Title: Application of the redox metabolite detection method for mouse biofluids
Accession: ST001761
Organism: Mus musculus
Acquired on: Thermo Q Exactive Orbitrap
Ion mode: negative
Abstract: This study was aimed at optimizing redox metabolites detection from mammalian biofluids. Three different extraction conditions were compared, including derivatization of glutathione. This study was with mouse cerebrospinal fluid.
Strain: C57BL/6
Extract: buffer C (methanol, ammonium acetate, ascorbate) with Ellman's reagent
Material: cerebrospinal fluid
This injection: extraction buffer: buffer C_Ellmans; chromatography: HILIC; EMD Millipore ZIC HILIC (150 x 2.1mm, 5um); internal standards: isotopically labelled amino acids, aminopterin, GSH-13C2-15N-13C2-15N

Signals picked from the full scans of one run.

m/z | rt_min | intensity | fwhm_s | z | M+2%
259.984 | 9.17 | 2.7e5 | 4 | - | -
535.074 | 9.17 | 2.6e5 | 19 | - | -
86.001 | 9.19 | 5.6e5 | 12 | - | -
220.179 | 9.19 | 4.0e5 | 5 | - | -
407.012 | 9.19 | 2.5e5 | 12 | - | -
357.028 | 9.22 | 1.5e5 | 4 | - | -
396.998 | 9.24 | 5.1e5 | 19 | 1 | -
565.037 | 9.24 | 3.6e5 | 24 | 1 | -
131.035 | 9.24 | 3.0e5 | 7 | - | -
227.202 | 9.24 | 2.4e5 | 263 | - | -
381.025 | 9.24 | 2.0e5 | 4 | - | -
322.022 | 9.24 | 1.8e5 | 18 | - | -
253.217 | 9.24 | 1.7e5 | 101 | - | -
261.149 | 9.24 | 1.5e5 | 7 | - | -
502.219 | 9.24 | 1.3e5 | 4 | - | -
391.033 | 9.26 | 3.0e5 | 5 | - | -
550.060 | 9.27 | 1.6e5 | 16 | - | -
376.006 | 9.27 | 1.5e5 | 5 | - | -
570.047 | 9.27 | 1.5e5 | 4 | - | -
305.052 | 9.27 | 1.4e5 | 4 | - | -
533.059 | 9.27 | 1.2e5 | 4 | - | -
297.883 | 9.27 | 1.1e5 | 3 | - | -
416.947 | 9.29 | 5.8e4 | 6 | - | -
592.980 | 9.29 | 5.1e4 | 6 | - | -
398.956 | 9.29 | 3.5e4 | 6 | - | -
182.009 | 9.29 | 6.1e5 | 16 | - | -
229.986 | 9.29 | 5.9e5 | 3 | - | -
309.019 | 9.29 | 5.3e5 | 15 | 1 | -
260.993 | 9.29 | 4.3e5 | 4 | - | -
276.987 | 9.29 | 3.7e5 | 4 | - | -
127.051 | 9.29 | 3.2e5 | 10 | - | -
175.341 | 9.29 | 2.6e5 | 4 | - | -
369.057 | 9.29 | 2.6e5 | 3 | - | -
321.985 | 9.29 | 2.2e5 | 4 | - | -
769.069 | 9.29 | 2.1e5 | 6 | - | -
275.979 | 9.29 | 1.9e5 | 4 | - | -
303.974 | 9.29 | 1.7e5 | 4 | - | -
394.052 | 9.29 | 1.6e5 | 4 | - | -
364.991 | 9.29 | 1.5e5 | 4 | - | -
275.013 | 9.29 | 1.4e5 | 4 | - | -
365.994 | 9.29 | 1.2e5 | 4 | - | -
332.062 | 9.29 | 1.1e5 | 4 | - | -
359.066 | 9.29 | 1.1e5 | 4 | - | -
282.252 | 9.29 | 9.7e4 | 9 | - | -
419.009 | 9.29 | 9.4e4 | 4 | - | -
353.009 | 9.29 | 8.7e4 | 10 | - | -
433.006 | 9.29 | 8.3e4 | 4 | - | -
350.976 | 9.31 | 2.6e5 | 4 | - | -
277.996 | 9.31 | 1.4e5 | 4 | - | -
595.014 | 9.31 | 5.4e4 | 20 | - | -
261.980 | 9.31 | 3.3e4 | 4 | - | -
93.035 | 9.32 | 2.1e5 | 346 | - | -
235.170 | 9.32 | 1.4e5 | 4 | - | -
409.043 | 9.32 | 8.2e4 | 4 | - | -
469.211 | 9.32 | 7.8e4 | 6 | - | -
339.959 | 9.32 | 7.6e4 | 4 | - | -
408.004 | 9.32 | 6.6e4 | 4 | - | -
539.024 | 9.32 | 6.6e4 | 6 | - | -
128.035 | 9.34 | 4.2e5 | 136 | - | -
517.141 | 9.34 | 8.9e4 | 14 | - | -
249.150 | 9.34 | 7.5e4 | 4 | - | -
306.008 | 9.34 | 6.6e4 | 4 | - | -
575.034 | 9.34 | 6.4e4 | 16 | - | -
328.038 | 9.34 | 5.5e4 | 3 | - | -
366.068 | 9.34 | 5.3e4 | 4 | - | -
101.061 | 9.36 | 1.7e5 | 459 | - | -
279.939 | 9.36 | 1.5e5 | 14 | - | -
278.947 | 9.36 | 1.4e5 | 10 | - | -
154.015 | 9.36 | 1.3e5 | 35 | - | -
305.051 | 9.36 | 8.9e4 | 11 | - | -
262.018 | 9.36 | 8.2e4 | 4 | - | -
228.997 | 9.36 | 7.6e4 | 6 | - | -
226.018 | 9.36 | 5.5e4 | 4 | - | -
330.980 | 9.36 | 4.9e4 | 4 | - | -
391.011 | 9.36 | 4.7e4 | 4 | - | -
610.934 | 9.36 | 4.6e4 | 19 | - | -
298.047 | 9.36 | 4.5e4 | 4 | - | -
309.174 | 9.36 | 4.5e4 | 4 | - | -
308.991 | 9.36 | 4.1e4 | 9 | - | -
418.981 | 9.36 | 3.9e4 | 15 | - | -
438.023 | 9.36 | 3.3e4 | 34 | - | -
337.998 | 9.39 | 3.3e5 | 13 | 1 | -
80.965 | 9.39 | 2.1e5 | 313 | - | -
376.041 | 9.39 | 2.0e5 | 12 | 1 | -
96.977 | 9.39 | 1.1e5 | 9 | - | -
137.036 | 9.39 | 8.1e4 | 7 | - | -
125.024 | 9.39 | 7.5e4 | 4 | - | -
317.032 | 9.39 | 6.5e4 | 4 | - | -
390.037 | 9.39 | 6.1e4 | 12 | - | -
371.066 | 9.39 | 5.3e4 | 23 | - | -
313.997 | 9.39 | 3.7e4 | 13 | - | -
453.016 | 9.39 | 3.6e4 | 4 | - | -
115.076 | 9.41 | 3.7e5 | 91 | - | -
121.030 | 9.41 | 3.7e5 | 140 | - | -
119.035 | 9.41 | 3.5e5 | 43 | - | -
295.885 | 9.41 | 1.2e5 | 21 | - | -
349.042 | 9.41 | 1.2e5 | 21 | - | -
223.028 | 9.41 | 1.1e5 | 8 | - | -
297.883 | 9.41 | 9.4e4 | 21 | - | -
269.249 | 9.41 | 7.8e4 | 12 | - | -
123.902 | 9.41 | 7.4e4 | 16 | - | -
163.062 | 9.41 | 7.0e4 | 49 | - | -
428.933 | 9.41 | 4.4e4 | 7 | - | -
290.990 | 9.41 | 4.2e4 | 4 | - | -
398.967 | 9.41 | 3.6e4 | 4 | - | -
279.947 | 9.41 | 3.4e4 | 9 | - | -
204.015 | 9.44 | 1.1e5 | 10 | - | -
321.985 | 9.44 | 8.7e4 | 3 | - | -
226.018 | 9.44 | 8.6e4 | 33 | - | -
198.986 | 9.44 | 6.4e4 | 48 | - | -
265.083 | 9.44 | 5.8e4 | 9 | - | -
133.014 | 9.44 | 5.4e4 | 6 | - | -
363.091 | 9.44 | 5.1e4 | 14 | - | -
471.025 | 9.44 | 4.8e4 | 6 | - | -
308.990 | 9.44 | 4.2e4 | 3 | - | -
374.054 | 9.44 | 4.2e4 | 3 | - | -
395.008 | 9.44 | 3.6e4 | 15 | - | -
327.034 | 9.46 | 1.8e5 | 18 | 1 | -
278.999 | 9.46 | 2.3e5 | 21 | - | -
389.034 | 9.46 | 2.1e5 | 19 | - | -
286.919 | 9.46 | 1.8e5 | 32 | - | -
88.004 | 9.46 | 1.7e5 | 397 | - | -
587.049 | 9.46 | 1.0e5 | 14 | 1 | -
166.054 | 9.46 | 9.6e4 | 8 | - | -
407.045 | 9.46 | 9.5e4 | 18 | 1 | -
168.013 | 9.46 | 7.2e4 | 48 | - | -
118.041 | 9.46 | 6.5e4 | 99 | - | -
169.087 | 9.46 | 5.6e4 | 9 | - | -
135.045 | 9.46 | 5.2e4 | 48 | - | -
215.005 | 9.46 | 4.8e4 | 11 | - | -
394.063 | 9.46 | 3.8e4 | 7 | - | -
603.044 | 9.46 | 3.3e4 | 12 | - | -
325.998 | 9.46 | 3.2e4 | 4 | - | -
133.087 | 9.49 | 7.6e4 | 13 | - | -
130.015 | 9.49 | 7.3e4 | 17 | - | -
137.024 | 9.49 | 4.4e4 | 24 | - | -
171.066 | 9.49 | 4.1e4 | 46 | - | -
94.993 | 9.49 | 4.0e4 | 8 | - | -
389.003 | 9.49 | 3.8e4 | 7 | - | -
305.213 | 9.49 | 3.7e4 | 3 | - | -
395.021 | 9.51 | 1.3e5 | 12 | - | -
533.136 | 9.51 | 6.0e4 | 12 | 1 | -
459.906 | 9.51 | 5.6e4 | 5 | - | -
335.017 | 9.51 | 4.7e4 | 17 | - | -
345.044 | 9.51 | 4.6e4 | 17 | - | -
175.004 | 9.51 | 4.5e4 | 8 | - | -
114.020 | 9.51 | 3.4e4 | 18 | - | -
96.985 | 9.51 | 3.3e4 | 43 | - | -
364.991 | 9.54 | 1.8e5 | 7 | - | -
213.186 | 9.54 | 4.9e4 | 48 | - | -
399.981 | 9.54 | 4.5e4 | 14 | - | -
169.124 | 9.54 | 4.1e4 | 6 | - | -
232.946 | 9.54 | 3.8e4 | 12 | - | -
123.009 | 9.54 | 3.6e4 | 17 | - | -
144.030 | 9.54 | 3.6e4 | 45 | - | -
398.957 | 9.54 | 3.6e4 | 6 | - | -
427.941 | 9.56 | 1.0e5 | 4 | - | -
276.987 | 9.56 | 1.0e5 | 8 | - | -
332.063 | 9.56 | 9.7e4 | 5 | - | -
572.001 | 9.56 | 8.1e4 | 5 | - | -
416.947 | 9.56 | 6.1e4 | 6 | - | -
362.994 | 9.56 | 5.7e4 | 12 | - | -
398.967 | 9.56 | 5.6e4 | 5 | - | -
277.995 | 9.56 | 4.9e4 | 5 | - | -
137.967 | 9.56 | 4.4e4 | 9 | - | -
592.980 | 9.56 | 4.0e4 | 5 | - | -
226.996 | 9.56 | 3.9e4 | 10 | - | -
241.145 | 9.56 | 3.6e4 | 11 | - | -
394.944 | 9.58 | 7.0e4 | 6 | - | -
135.971 | 9.59 | 6.3e5 | 12 | - | -
96.977 | 9.59 | 1.0e5 | 11 | - | -
200.986 | 9.59 | 6.1e4 | 23 | - | -
428.933 | 9.59 | 5.2e4 | 6 | - | -
200.174 | 9.59 | 5.0e4 | 43 | - | -
127.076 | 9.59 | 4.3e4 | 18 | - | -
124.994 | 9.59 | 3.4e4 | 9 | - | -
99.045 | 9.59 | 3.2e4 | 18 | - | -
458.903 | 9.61 | 2.2e5 | 36 | - | -
460.901 | 9.61 | 1.4e5 | 18 | 1 | -
225.099 | 9.61 | 5.6e4 | 11 | - | -
197.977 | 9.61 | 5.3e4 | 14 | - | -
203.056 | 9.61 | 3.3e4 | 9 | - | -
143.035 | 9.61 | 3.3e4 | 15 | - | -
172.958 | 9.64 | 1.0e5 | 42 | - | -
182.964 | 9.64 | 3.7e4 | 12 | - | -
198.954 | 9.64 | 3.6e4 | 20 | - | -
267.233 | 9.66 | 3.5e4 | 12 | - | -
321.047 | 9.66 | 3.3e4 | 20 | - | -
275.013 | 9.68 | 5.0e4 | 6 | - | -
426.938 | 9.69 | 4.2e5 | 5 | 1 | -
174.041 | 9.69 | 1.9e5 | 14 | - | -
260.993 | 9.69 | 1.6e5 | 5 | - | -
321.985 | 9.69 | 1.5e5 | 6 | - | -
213.982 | 9.69 | 1.3e5 | 36 | - | -
572.001 | 9.69 | 6.1e4 | 6 | - | -
382.985 | 9.69 | 5.3e4 | 18 | - | -
188.940 | 9.69 | 4.9e4 | 17 | - | -
369.004 | 9.69 | 4.6e4 | 18 | - | -
350.995 | 9.69 | 4.3e4 | 27 | - | -
105.936 | 9.69 | 3.8e4 | 18 | - | -
284.268 | 9.69 | 3.7e4 | 41 | - | -
229.977 | 9.69 | 3.6e4 | 5 | - | -
561.970 | 9.69 | 3.5e4 | 18 | - | -
222.915 | 9.69 | 3.5e4 | 15 | - | -
356.976 | 9.69 | 3.2e4 | 7 | - | -
152.060 | 9.71 | 2.8e5 | 14 | - | -
104.035 | 9.71 | 1.0e5 | 15 | - | -
74.994 | 9.71 | 4.6e4 | 43 | - | -
108.043 | 9.71 | 3.9e4 | 15 | - | -
150.002 | 9.71 | 3.5e4 | 30 | - | -
166.040 | 9.71 | 3.2e4 | 27 | - | -
166.054 | 9.74 | 7.4e4 | 12 | - | -
156.943 | 9.74 | 6.5e4 | 24 | - | -
146.046 | 9.74 | 5.8e4 | 17 | - | -
197.996 | 9.74 | 4.2e4 | 12 | - | -
119.050 | 9.74 | 3.8e4 | 17 | - | -
159.066 | 9.74 | 3.6e4 | 27 | - | -
219.969 | 9.74 | 3.3e4 | 17 | - | -
380.048 | 9.77 | 4.7e4 | 17 | - | -
122.968 | 9.77 | 4.5e4 | 26 | - | -
260.993 | 9.78 | 3.9e5 | 3 | - | -
321.985 | 9.78 | 2.0e5 | 3 | - | -
350.976 | 9.78 | 1.8e5 | 3 | - | -
101.024 | 9.79 | 6.0e5 | 6 | - | -
570.999 | 9.79 | 4.5e5 | 3 | 1 | -
359.043 | 9.79 | 2.9e5 | 3 | 1 | -
229.987 | 9.79 | 2.7e5 | 3 | - | -
276.987 | 9.79 | 2.4e5 | 3 | - | -
175.018 | 9.79 | 2.1e5 | 14 | - | -
364.991 | 9.79 | 1.5e5 | 3 | 1 | -
275.013 | 9.79 | 1.3e5 | 3 | - | -
362.994 | 9.79 | 1.1e5 | 3 | - | -
277.996 | 9.79 | 1.0e5 | 3 | - | -
332.063 | 9.79 | 9.9e4 | 3 | - | -
416.948 | 9.79 | 9.8e4 | 3 | - | -
145.051 | 9.79 | 9.0e4 | 49 | - | -
358.048 | 9.79 | 7.2e4 | 3 | - | -
253.002 | 9.79 | 6.8e4 | 5 | - | -
161.046 | 9.79 | 6.7e4 | 51 | - | -
506.059 | 9.79 | 6.6e4 | 11 | - | -
88.040 | 9.79 | 4.6e4 | 48 | - | -
93.001 | 9.79 | 4.3e4 | 31 | - | -
126.020 | 9.79 | 4.2e4 | 43 | - | -
220.147 | 9.79 | 4.2e4 | 5 | - | -
383.978 | 9.79 | 4.0e4 | 6 | - | -
352.061 | 9.79 | 3.9e4 | 3 | - | -
390.049 | 9.79 | 3.8e4 | 4 | - | -
328.951 | 9.79 | 3.5e4 | 5 | - | -
235.121 | 9.79 | 3.2e4 | 6 | - | -
154.947 | 9.79 | 3.2e4 | 32 | - | -
198.004 | 9.79 | 3.1e4 | 9 | - | -
381.982 | 9.81 | 3.1e5 | 30 | - | -
127.999 | 9.82 | 1.4e5 | 62 | - | -
199.991 | 9.82 | 6.3e4 | 45 | - | -
197.978 | 9.82 | 5.7e4 | 17 | - | -
140.978 | 9.82 | 3.7e4 | 11 | - | -
503.055 | 9.82 | 3.4e4 | 9 | - | -
396.970 | 9.84 | 9.2e4 | 8 | - | -
192.973 | 9.84 | 7.7e4 | 28 | - | -
116.080 | 9.84 | 3.6e4 | 13 | - | -
119.050 | 9.87 | 4.1e4 | 6 | - | -
123.009 | 9.87 | 3.7e4 | 24 | - | -
149.097 | 9.87 | 3.4e4 | 27 | - | -
227.072 | 9.87 | 3.3e4 | 7 | - | -
570.998 | 9.88 | 3.6e5 | 3 | - | -
260.993 | 9.88 | 1.7e5 | 3 | - | -
137.041 | 9.89 | 2.1e5 | 15 | - | -
164.981 | 9.89 | 5.3e4 | 39 | - | -
252.994 | 9.89 | 4.8e4 | 21 | - | -
131.083 | 9.89 | 4.6e4 | 14 | - | -
228.205 | 9.89 | 4.5e4 | 7 | - | -
74.991 | 9.92 | 8.7e4 | 147 | - | -
443.979 | 9.92 | 5.4e4 | 23 | - | -
600.943 | 9.92 | 4.1e4 | 7 | - | -
169.124 | 9.92 | 3.6e4 | 9 | - | -
124.040 | 9.92 | 3.6e4 | 35 | - | -
182.964 | 9.92 | 3.3e4 | 16 | - | -
260.993 | 9.94 | 6.2e5 | 3 | 1 | -
177.029 | 9.94 | 5.1e5 | 6 | - | -
155.000 | 9.94 | 4.7e5 | 6 | - | -
350.976 | 9.94 | 4.7e5 | 3 | - | -
276.988 | 9.94 | 4.2e5 | 3 | - | -
155.993 | 9.94 | 3.8e5 | 6 | - | -
321.985 | 9.94 | 3.8e5 | 4 | - | -
110.991 | 9.94 | 3.5e5 | 6 | - | -
393.049 | 9.94 | 3.1e5 | 3 | 1 | -
175.033 | 9.94 | 2.7e5 | 5 | - | -
175.017 | 9.94 | 2.3e5 | 6 | - | -
359.043 | 9.94 | 2.2e5 | 3 | - | -
277.996 | 9.94 | 2.1e5 | 3 | - | -
351.058 | 9.94 | 2.0e5 | 5 | - | -
275.013 | 9.94 | 1.9e5 | 3 | 1 | -
416.948 | 9.94 | 1.9e5 | 3 | - | -
362.994 | 9.94 | 1.8e5 | 3 | - | -
171.007 | 9.94 | 1.5e5 | 12 | - | -
332.063 | 9.94 | 1.5e5 | 7 | - | -
178.992 | 9.94 | 1.3e5 | 6 | - | -
373.039 | 9.94 | 1.3e5 | 6 | - | -
364.991 | 9.94 | 1.3e5 | 3 | 1 | -
365.975 | 9.94 | 8.4e4 | 5 | - | -
392.052 | 9.94 | 7.9e4 | 7 | - | -
539.025 | 9.94 | 7.5e4 | 5 | - | -
179.056 | 9.94 | 7.3e4 | 24 | - | -
302.052 | 9.94 | 6.6e4 | 3 | - | -
358.047 | 9.94 | 6.5e4 | 8 | - | -
266.981 | 9.94 | 6.2e4 | 19 | 2 | -
166.054 | 9.94 | 6.1e4 | 24 | - | -
200.020 | 9.94 | 5.8e4 | 9 | - | -
531.943 | 9.94 | 5.4e4 | 5 | - | -
173.082 | 9.94 | 5.3e4 | 32 | - | -
292.965 | 9.94 | 5.3e4 | 6 | - | -
127.077 | 9.94 | 5.3e4 | 24 | - | -
410.960 | 9.94 | 5.2e4 | 3 | - | -
293.997 | 9.94 | 4.2e4 | 19 | - | -
390.049 | 9.94 | 3.9e4 | 6 | - | -
392.064 | 9.94 | 3.6e4 | 3 | - | -
374.054 | 9.94 | 3.5e4 | 8 | - | -
174.089 | 9.94 | 3.4e4 | 11 | - | -
103.040 | 9.94 | 3.4e4 | 9 | - | -
135.986 | 9.94 | 3.4e4 | 13 | - | -
98.967 | 9.94 | 3.2e4 | 7 | - | -
335.043 | 9.94 | 3.2e4 | 10 | - | -
335.976 | 9.97 | 2.5e5 | 23 | - | -
379.966 | 9.97 | 2.2e5 | 25 | - | -
128.997 | 9.97 | 4.9e4 | 48 | - | -
185.082 | 9.97 | 4.7e4 | 46 | - | -
141.092 | 9.97 | 4.3e4 | 46 | - | -
178.096 | 9.97 | 3.7e4 | 31 | - | -
111.020 | 9.97 | 3.3e4 | 25 | - | -
395.000 | 9.99 | 4.0e4 | 4 | - | -
374.042 | 9.99 | 1.2e5 | 4 | - | -
233.007 | 9.99 | 5.4e4 | 30 | - | -
288.975 | 9.99 | 5.1e4 | 18 | - | -
231.000 | 9.99 | 4.6e4 | 16 | - | -
337.972 | 9.99 | 4.2e4 | 4 | - | -
335.017 | 9.99 | 3.7e4 | 4 | - | -
409.008 | 9.99 | 3.7e4 | 5 | - | -
234.158 | 9.99 | 3.2e4 | 9 | - | -
243.481 | 10.01 | 6.9e4 | 15 | - | -
336.980 | 10.01 | 3.8e4 | 11 | - | -
504.009 | 10.03 | 3.7e5 | 17 | 1 | -
227.961 | 10.03 | 1.7e5 | 24 | - | -
183.971 | 10.03 | 1.2e5 | 36 | - | -
311.982 | 10.03 | 1.2e5 | 14 | 1 | -
112.988 | 10.03 | 1.0e5 | 19 | - | -
205.160 | 10.03 | 9.2e4 | 48 | - | -
239.115 | 10.03 | 8.9e4 | 15 | - | -
581.959 | 10.03 | 7.8e4 | 11 | - | -
212.002 | 10.03 | 7.3e4 | 46 | - | -
344.032 | 10.03 | 5.7e4 | 26 | - | -
707.958 | 10.03 | 5.6e4 | 12 | - | -
360.973 | 10.03 | 3.8e4 | 18 | - | -
380.969 | 10.03 | 3.6e4 | 19 | - | -
185.118 | 10.03 | 3.4e4 | 45 | - | -
218.031 | 10.06 | 2.3e5 | 60 | - | -
289.983 | 10.06 | 1.0e5 | 19 | - | -
299.038 | 10.06 | 1.0e5 | 27 | - | -
170.028 | 10.06 | 4.1e4 | 35 | - | -
522.020 | 10.06 | 3.6e4 | 12 | - | -
169.000 | 10.06 | 3.6e4 | 12 | - | -
245.007 | 10.06 | 3.6e4 | 15 | - | -
93.019 | 10.06 | 3.5e4 | 11 | - | -
99.045 | 10.06 | 3.4e4 | 17 | - | -
427.011 | 10.08 | 5.2e4 | 30 | - | -
382.955 | 10.08 | 3.4e4 | 16 | - | -
117.019 | 10.10 | 5.2e5 | 29 | 1 | -
405.029 | 10.10 | 4.3e5 | 33 | - | -
343.029 | 10.10 | 3.4e5 | 33 | - | -
191.011 | 10.10 | 1.1e5 | 13 | - | -
154.981 | 10.10 | 7.0e4 | 19 | - | -
869.074 | 10.10 | 4.2e4 | 11 | - | -
187.098 | 10.10 | 4.0e4 | 46 | - | -
172.143 | 10.10 | 4.0e4 | 21 | - | -
100.988 | 10.10 | 3.5e4 | 43 | - | -
150.002 | 10.10 | 3.4e4 | 9 | - | -
390.037 | 10.12 | 6.1e5 | 18 | - | -
441.050 | 10.12 | 2.7e5 | 26 | 1 | -
502.980 | 10.12 | 1.9e5 | 21 | 1 | -
372.971 | 10.12 | 4.6e4 | 22 | - | -
599.020 | 10.12 | 4.1e4 | 14 | - | -
423.040 | 10.14 | 6.3e5 | 26 | 1 | -
152.981 | 10.14 | 4.3e5 | 47 | - | -
281.028 | 10.14 | 2.8e5 | 30 | - | -
193.024 | 10.14 | 2.6e5 | 29 | - | -
361.039 | 10.14 | 2.3e5 | 29 | 1 | -
130.999 | 10.14 | 2.3e5 | 26 | - | -
443.014 | 10.14 | 1.9e5 | 18 | 1 | -
619.041 | 10.14 | 1.1e5 | 25 | 1 | -
520.991 | 10.14 | 1.0e5 | 18 | 1 | -
274.105 | 10.14 | 8.9e4 | 14 | 1 | -
100.012 | 10.14 | 7.4e4 | 26 | - | -
505.031 | 10.14 | 6.1e4 | 13 | - | -
204.999 | 10.14 | 5.3e4 | 9 | - | -
426.006 | 10.14 | 5.1e4 | 8 | - | -
347.043 | 10.14 | 4.5e4 | 8 | - | -
109.041 | 10.14 | 4.4e4 | 15 | - | -
851.064 | 10.14 | 4.1e4 | 15 | - | -
143.035 | 10.14 | 3.9e4 | 15 | - | -
439.014 | 10.14 | 3.7e4 | 21 | - | -
155.072 | 10.14 | 3.3e4 | 9 | - | -
